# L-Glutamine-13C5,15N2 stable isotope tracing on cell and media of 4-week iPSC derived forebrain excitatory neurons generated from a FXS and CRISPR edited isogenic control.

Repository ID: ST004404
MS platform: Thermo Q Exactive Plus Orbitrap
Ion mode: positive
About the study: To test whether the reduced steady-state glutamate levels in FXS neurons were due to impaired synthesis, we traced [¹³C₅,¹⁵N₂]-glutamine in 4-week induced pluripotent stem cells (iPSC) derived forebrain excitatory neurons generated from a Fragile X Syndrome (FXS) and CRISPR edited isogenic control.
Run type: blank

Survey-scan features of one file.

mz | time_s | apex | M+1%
223.169 | 779 | 5.8e4 | -
128.090 | 779 | 4.7e4 | -
217.191 | 779 | 4.4e4 | -
175.143 | 781 | 1.4e5 | -
131.129 | 781 | 1.2e5 | -
276.074 | 781 | 1.2e5 | -
134.071 | 781 | 8.6e4 | -
415.163 | 781 | 7.6e4 | -
279.101 | 781 | 6.2e4 | -
391.052 | 781 | 6.1e4 | -
238.180 | 781 | 5.1e4 | -
188.107 | 781 | 4.1e4 | -
175.111 | 782 | 8.8e5 | -
213.075 | 782 | 3.2e5 | -
235.057 | 782 | 2.0e5 | -
259.075 | 782 | 2.0e5 | -
408.188 | 782 | 8.4e4 | -
545.325 | 782 | 7.3e4 | -
183.113 | 782 | 6.8e4 | -
241.179 | 782 | 5.6e4 | -
178.035 | 782 | 5.5e4 | -
200.237 | 782 | 5.3e4 | -
185.128 | 782 | 5.2e4 | -
437.158 | 782 | 5.0e4 | -
170.081 | 782 | 5.0e4 | -
87.094 | 782 | 4.7e4 | -
202.922 | 782 | 4.5e4 | -
393.194 | 784 | 4.4e5 | 10
237.081 | 784 | 3.0e5 | -
371.200 | 784 | 1.8e5 | -
254.092 | 784 | 1.6e5 | -
415.176 | 784 | 1.6e5 | -
277.073 | 784 | 1.4e5 | -
180.074 | 784 | 1.2e5 | -
259.063 | 784 | 7.2e4 | -
195.113 | 784 | 6.5e4 | -
203.121 | 784 | 6.1e4 | -
383.217 | 784 | 5.6e4 | -
105.070 | 784 | 5.4e4 | -
96.081 | 785 | 8.6e5 | -
